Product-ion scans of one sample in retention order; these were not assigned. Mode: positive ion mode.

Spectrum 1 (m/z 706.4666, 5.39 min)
Less abundant (5-20%): 210.134,330.030,352.038
Abundant (above 20% of base peak): 132.106,144.085,183.097,226.214,246.131,343.091,365.145,376.308,452.312,556.129,706.470

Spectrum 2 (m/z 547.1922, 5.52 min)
Low abundance (below 5%): 133.095,171.142,233.025,265.092,307.146,311.145,337.015,339.139,381.156,545.328
Less abundant (5-20%): 233.077,337.042
Abundant (above 20% of base peak): 337.104,338.108

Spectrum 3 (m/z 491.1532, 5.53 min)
Abundant (above 20% of base peak): 105.036,141.089,149.038,149.065,160.996,178.986,179.002,197.014,219.032,287.170,334.091,389.083,475.109,488.375

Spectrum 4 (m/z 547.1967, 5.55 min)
Low abundance (below 5%): 137.056,149.041,167.091,227.196,283.054,297.179,327.213,337.240,545.345
Less abundant (5-20%): 233.077,245.146,545.300
Abundant (above 20% of base peak): 337.103,338.107

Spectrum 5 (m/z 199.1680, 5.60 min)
Less abundant (5-20%): 84.079,88.072,100.027,102.090,171.075
Abundant (above 20% of base peak): 199.168

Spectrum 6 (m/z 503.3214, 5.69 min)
Less abundant (5-20%): 117.091,217.130,245.137,253.161,260.973,261.111,291.191,339.090,348.192,392.255,398.251,501.249
Abundant (above 20% of base peak): 163.075,503.315

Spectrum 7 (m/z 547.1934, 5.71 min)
Low abundance (below 5%): 160.958,211.086,213.115,247.941,299.217,339.072,393.023,545.382
Less abundant (5-20%): 233.080,337.041,338.111,339.117,545.341
Abundant (above 20% of base peak): 337.106

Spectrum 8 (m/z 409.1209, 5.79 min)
Less abundant (5-20%): 99.081,151.097,160.980,189.111,213.073,277.199,288.127,407.239
Abundant (above 20% of base peak): 198.080,264.094,296.238,407.148,407.188,409.123

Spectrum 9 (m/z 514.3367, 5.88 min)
Less abundant (5-20%): 111.123,193.092,199.169,218.155,227.203,233.072,265.178,283.189,311.272,511.295,511.333,512.336,512.377
Abundant (above 20% of base peak): 514.330

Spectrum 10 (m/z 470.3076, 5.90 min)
Less abundant (5-20%): 108.048,141.095,169.106,207.059,227.157,227.194,231.126,233.083,262.130,357.161,415.148,440.704
Abundant (above 20% of base peak): 261.113,470.305

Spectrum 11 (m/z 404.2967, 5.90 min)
Less abundant (5-20%): 127.074,149.057,163.071,203.111,215.124,234.114,237.134,245.138,270.255,343.196,381.037
Abundant (above 20% of base peak): 226.218,250.161,337.109

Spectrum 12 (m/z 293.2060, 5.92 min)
Less abundant (5-20%): 97.108,98.980,107.082,111.079,123.085,165.138,182.180,222.145,259.046,287.059,291.200
Abundant (above 20% of base peak): 182.053,238.123,293.202

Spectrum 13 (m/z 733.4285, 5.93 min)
Less abundant (5-20%): 89.059,149.081,163.052,216.889,227.198,300.280,417.291,564.321
Abundant (above 20% of base peak): 234.107,238.059,387.236,422.228,437.186,733.429

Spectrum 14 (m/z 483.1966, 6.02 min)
Less abundant (5-20%): 113.093,115.105,155.122,159.141,163.075,173.160,199.116,213.036,233.080,265.156,276.132,398.133,467.293
Abundant (above 20% of base peak): 483.202

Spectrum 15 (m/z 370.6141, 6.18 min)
Low abundance (below 5%): 163.004,165.082,169.118,209.017,253.019,265.159,295.012,368.074,368.117
Less abundant (5-20%): 164.074,235.008,311.051
Abundant (above 20% of base peak): 105.035,163.075

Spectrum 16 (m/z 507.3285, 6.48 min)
Low abundance (below 5%): 125.106,133.086,147.126,152.121,177.113,198.197,226.214,230.930,231.165,291.205,504.352,505.322
Less abundant (5-20%): 227.203
Abundant (above 20% of base peak): 507.328

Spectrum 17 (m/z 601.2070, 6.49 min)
Low abundance (below 5%): 131.032,133.089,204.100,227.191,233.075,283.256,323.231,382.094,599.302
Less abundant (5-20%): 261.113,365.136,366.136,381.103
Abundant (above 20% of base peak): 601.201

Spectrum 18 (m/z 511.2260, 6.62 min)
Less abundant (5-20%): 89.051,97.071,103.044,116.071,121.068,163.113,171.042,227.168,229.156,325.284,496.397,497.383
Abundant (above 20% of base peak): 227.202,511.226

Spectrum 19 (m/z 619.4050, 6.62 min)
Abundant (above 20% of base peak): 163.109,171.130,172.140,211.127,227.202,228.001,236.995,337.069,337.099,365.133,381.218,573.328,617.233,617.488

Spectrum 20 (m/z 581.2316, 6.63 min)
Less abundant (5-20%): 164.072,201.127,227.112,241.217,247.206,261.100,267.149,327.165,453.257,459.189,579.324,579.383
Abundant (above 20% of base peak): 361.130,581.236

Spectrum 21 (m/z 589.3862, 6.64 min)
Less abundant (5-20%): 203.145,211.129,284.159,285.128,306.281,353.125,365.285,572.374
Abundant (above 20% of base peak): 227.116,319.222,586.397,587.386,587.434,589.386

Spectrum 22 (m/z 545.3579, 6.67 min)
Less abundant (5-20%): 133.089,135.120,171.102,243.213,325.270,336.970,355.214,543.380
Abundant (above 20% of base peak): 233.080,337.104,338.108,543.314,543.337,545.366

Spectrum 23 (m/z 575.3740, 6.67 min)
Less abundant (5-20%): 89.051,163.028,163.079,227.192,233.080,261.119,268.045,338.120,353.241,573.166,573.359
Abundant (above 20% of base peak): 337.105,365.137,575.368

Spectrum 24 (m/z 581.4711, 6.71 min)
Less abundant (5-20%): 107.058,135.119,163.121,227.192,267.147,284.274,325.284,337.086,565.371,565.437,565.461
Abundant (above 20% of base peak): 282.279,283.281,564.451

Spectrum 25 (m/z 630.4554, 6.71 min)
Less abundant (5-20%): 93.067,109.102,131.050,297.137,325.128,395.086,399.206,627.453
Abundant (above 20% of base peak): 159.107,227.199,255.233,325.193,326.204,611.461

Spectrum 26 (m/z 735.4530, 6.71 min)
Abundant (above 20% of base peak): 123.083,149.058,325.274,337.071,365.066,365.138,393.161,407.213,501.261,715.424,732.378,732.465,733.448,735.451

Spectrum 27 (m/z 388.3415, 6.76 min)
Less abundant (5-20%): 147.005,227.166,244.174,259.122,269.125,277.131,283.017,283.239,325.209,347.211,385.095
Abundant (above 20% of base peak): 282.276,283.279,388.341

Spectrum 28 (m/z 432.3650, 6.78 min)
Low abundance (below 5%): 292.957
Less abundant (5-20%): 127.079,135.111,137.098,161.136,201.170,250.161,282.219,283.276,284.296,310.918,387.011
Abundant (above 20% of base peak): 282.273,432.362

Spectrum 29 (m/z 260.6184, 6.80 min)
Abundant (above 20% of base peak): 173.093,174.932

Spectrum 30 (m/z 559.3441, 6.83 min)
Less abundant (5-20%): 169.088,199.153,207.124,227.206,233.072,235.086,245.138,249.180,264.115,279.174,285.894,319.179
Abundant (above 20% of base peak): 557.333,559.348

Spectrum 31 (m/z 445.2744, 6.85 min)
Less abundant (5-20%): 344.098,389.150
Abundant (above 20% of base peak): 97.046,105.037,177.106,227.196,255.221,315.086,334.189,389.182,443.174,443.298,443.336,445.280

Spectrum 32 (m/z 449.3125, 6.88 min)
Low abundance (below 5%): 229.210,246.121
Less abundant (5-20%): 177.169,187.127,195.109,227.146,228.206,254.238,255.233,323.251,415.270,427.192
Abundant (above 20% of base peak): 227.199

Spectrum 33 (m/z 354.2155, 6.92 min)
Abundant (above 20% of base peak): 196.084,205.022,207.051,207.067,225.062,231.068,233.072,255.231,263.224,277.103,281.121,296.108,321.121,331.309

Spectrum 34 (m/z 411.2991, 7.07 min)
Low abundance (below 5%): 85.105,211.073,212.119,270.901,271.211,373.201
Less abundant (5-20%): 116.995,211.108,239.135,270.928,352.265,373.254
Abundant (above 20% of base peak): 98.985,351.266

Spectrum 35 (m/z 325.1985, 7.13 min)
Less abundant (5-20%): 98.987,105.072,116.977,147.119,149.135,183.043,217.194,223.119,261.242,265.250,269.136,287.161,308.221
Abundant (above 20% of base peak): 325.198

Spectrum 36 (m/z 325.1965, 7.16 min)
Abundant (above 20% of base peak): 95.079,98.982,125.098,215.138,253.221,263.281,266.260,291.199,291.280,303.289,309.276,311.181,320.807,323.186

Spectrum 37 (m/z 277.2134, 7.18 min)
Low abundance (below 5%): 205.204,206.255
Less abundant (5-20%): 75.046,93.056,138.958,149.023,205.102,213.977,233.123,251.235,261.195
Abundant (above 20% of base peak): 170.135,277.212

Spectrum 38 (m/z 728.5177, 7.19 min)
Less abundant (5-20%): 177.111,347.235,375.221,378.306,387.224,395.247,711.456,713.494,721.910
Abundant (above 20% of base peak): 171.134,172.144,184.079,227.193,255.232

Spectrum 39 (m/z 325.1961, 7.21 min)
Low abundance (below 5%): 177.145,231.055,291.275,309.279
Less abundant (5-20%): 98.983,140.012,163.074,169.167,183.096,191.128,269.158,291.248,307.272
Abundant (above 20% of base peak): 325.197

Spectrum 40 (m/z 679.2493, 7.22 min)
Low abundance (below 5%): 227.197,269.250,307.262,349.268,352.262,676.372
Less abundant (5-20%): 98.984,338.105,351.246,351.266,677.488
Abundant (above 20% of base peak): 337.098,365.134,366.136

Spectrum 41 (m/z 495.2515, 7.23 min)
Low abundance (below 5%): 211.135,234.087,255.216,261.110,341.079,418.242,438.340,473.180
Less abundant (5-20%): 383.113,383.136,384.142,440.189
Abundant (above 20% of base peak): 439.188,495.253

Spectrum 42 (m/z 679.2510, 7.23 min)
Low abundance (below 5%): 211.097,227.138,352.264,677.255,677.658
Less abundant (5-20%): 307.247,325.190,338.097,351.258,367.137
Abundant (above 20% of base peak): 337.102,365.133,366.133,677.482

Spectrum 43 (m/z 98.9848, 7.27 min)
Less abundant (5-20%): 80.979
Abundant (above 20% of base peak): 98.985

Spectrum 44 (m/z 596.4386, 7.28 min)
Low abundance (below 5%): 171.093,227.197,255.235,269.243
Less abundant (5-20%): 172.141
Abundant (above 20% of base peak): 171.138,596.437

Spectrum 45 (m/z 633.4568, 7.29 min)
Less abundant (5-20%): 121.083,183.052,254.251,261.225,283.198,308.248,319.189,351.268,352.263,353.265,631.401
Abundant (above 20% of base peak): 307.265,310.305,633.463

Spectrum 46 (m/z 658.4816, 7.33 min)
Abundant (above 20% of base peak): 155.112,171.137,199.157,233.088,255.221,256.236,361.198,365.139,655.338,655.419,656.304,656.413,656.457,658.489

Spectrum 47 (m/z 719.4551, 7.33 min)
Abundant (above 20% of base peak): 105.034,129.057,171.142,201.081,229.093,307.272,337.180,365.139,366.138,369.198,397.182,619.407,717.429,719.447

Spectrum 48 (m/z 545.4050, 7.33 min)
Less abundant (5-20%): 144.065,188.109,213.115,239.016,269.116,284.265,338.110,348.111,543.305,543.347
Abundant (above 20% of base peak): 283.264,307.261,310.308,337.110

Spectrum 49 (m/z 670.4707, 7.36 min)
Less abundant (5-20%): 205.121,213.106,233.222,235.138,279.194,391.236
Abundant (above 20% of base peak): 95.083,227.141,255.177,255.224,256.236,325.202,365.131,366.144

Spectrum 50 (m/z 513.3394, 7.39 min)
Low abundance (below 5%): 90.062,98.984,223.080,232.113,255.227,256.235,278.200,283.234,283.272,293.200,337.146,415.656,511.210
Abundant (above 20% of base peak): 513.336

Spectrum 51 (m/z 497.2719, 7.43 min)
Abundant (above 20% of base peak): 199.160,207.175,215.125,227.116,253.249,255.235,295.093,324.243,390.304,439.160,441.204,479.237,495.254,495.344

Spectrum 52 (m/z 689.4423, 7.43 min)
Abundant (above 20% of base peak): 225.041,227.180,255.235,336.202,337.102,351.278,585.387,586.382,669.508,686.464,687.357,687.407,687.460,687.502

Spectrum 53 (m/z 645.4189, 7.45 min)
Abundant (above 20% of base peak): 115.039,117.091,255.229,295.224,337.092,368.245,541.354,541.384,542.374,557.288,594.336,642.452,643.398,643.440

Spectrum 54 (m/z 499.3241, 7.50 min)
Less abundant (5-20%): 169.103,181.120,183.136,199.145,229.047,282.291,291.120,327.274,351.144
Abundant (above 20% of base peak): 189.119,191.081,481.346,497.326,499.321

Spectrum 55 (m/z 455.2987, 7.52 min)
Less abundant (5-20%): 125.105,169.016,171.146,197.011,199.179,225.059,253.076,271.087,281.149,311.307,328.134,383.194
Abundant (above 20% of base peak): 327.153,455.293

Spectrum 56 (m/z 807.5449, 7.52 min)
Less abundant (5-20%): 161.097,223.092,255.237,283.262,285.280,294.211,336.197,376.102,497.296,609.350,719.470,720.469,804.349
Abundant (above 20% of base peak): 807.542

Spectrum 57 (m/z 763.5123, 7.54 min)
Low abundance (below 5%): 184.076,231.104,284.245,293.144
Less abundant (5-20%): 169.097,227.188,284.275,411.260,574.468,675.472,761.477,761.517,761.545
Abundant (above 20% of base peak): 763.510

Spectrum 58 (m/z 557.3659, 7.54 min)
Low abundance (below 5%): 175.083,231.070,269.019,276.111,297.031,298.054,437.256,445.917,539.303,555.378
Less abundant (5-20%): 175.144,319.133,399.248
Abundant (above 20% of base peak): 557.363

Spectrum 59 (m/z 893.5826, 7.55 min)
Low abundance (below 5%): 128.075,177.125,199.165,200.161,225.163,282.212,545.367,550.266,597.310,677.454,890.661,891.497,891.585
Abundant (above 20% of base peak): 893.578

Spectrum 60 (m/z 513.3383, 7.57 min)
Less abundant (5-20%): 133.086,135.100,173.125,209.083,215.049,232.096,244.156,289.172,309.266,311.110,371.153,439.227,494.337
Abundant (above 20% of base peak): 513.340

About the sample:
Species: Homo sapiens
Instrument: maXis
Clinical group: deceased
Material: skin swab
Treatment: decomposition of donor body outdoors
Extract: 80% methanol
Method: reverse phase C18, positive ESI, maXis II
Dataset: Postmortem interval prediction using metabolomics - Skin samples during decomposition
